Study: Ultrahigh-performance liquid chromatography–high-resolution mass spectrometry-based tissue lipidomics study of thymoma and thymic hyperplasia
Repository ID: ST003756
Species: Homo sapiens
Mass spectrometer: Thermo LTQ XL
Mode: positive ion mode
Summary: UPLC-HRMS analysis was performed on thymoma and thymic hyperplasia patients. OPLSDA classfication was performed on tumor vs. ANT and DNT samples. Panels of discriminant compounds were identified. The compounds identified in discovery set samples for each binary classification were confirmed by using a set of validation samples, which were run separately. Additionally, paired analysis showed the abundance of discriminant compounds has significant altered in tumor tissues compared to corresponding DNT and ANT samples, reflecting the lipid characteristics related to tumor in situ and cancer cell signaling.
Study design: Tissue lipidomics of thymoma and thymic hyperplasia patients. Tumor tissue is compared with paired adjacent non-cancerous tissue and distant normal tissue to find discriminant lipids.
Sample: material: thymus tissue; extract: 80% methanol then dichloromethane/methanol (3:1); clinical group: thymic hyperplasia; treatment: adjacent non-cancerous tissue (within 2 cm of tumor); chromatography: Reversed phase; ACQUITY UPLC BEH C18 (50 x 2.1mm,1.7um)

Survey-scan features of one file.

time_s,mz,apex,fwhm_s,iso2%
75,564.523,1.8e4,12,-
75,563.631,1.7e4,10,-
75,466.378,1.7e4,7,-
75,727.600,1.7e4,10,-
75,930.795,1.6e4,8,-
75,306.268,1.5e4,10,-
75,716.148,1.4e4,7,-
75,309.298,1.3e4,8,-
76,200.173,2.3e4,8,-
76,288.287,1.9e4,13,-
76,161.108,1.7e4,7,-
76,454.388,1.6e4,4,-
76,767.685,1.4e4,15,-
76,384.360,1.2e4,12,-
76,299.299,1.2e4,8,-
76,602.460,9.1e3,5,-
77,384.356,1.8e4,10,-
77,282.242,1.4e4,9,-
77,589.566,8.5e4,9,-
77,308.295,7.2e4,9,-
77,546.436,7.2e4,7,-
77,458.305,2.7e4,21,-
77,384.336,1.7e4,33,-
77,445.366,1.5e4,6,-
77,472.357,1.2e4,24,-
77,325.321,1.2e4,11,-
77,438.240,1.0e4,9,-
77,130.086,9.8e3,28,-
78,296.295,7.4e4,12,-
78,444.362,1.3e4,24,-
79,200.178,1.5e4,8,-
80,577.565,1.6e4,14,-
80,384.338,1.1e4,10,-
80,551.550,1.1e4,7,-
81,270.280,1.1e4,7,-
81,334.310,1.1e4,10,-
83,426.466,2.2e4,8,-
84,482.419,2.1e4,11,-
86,122.096,4.3e4,108,-
87,716.400,3.6e4,8,9
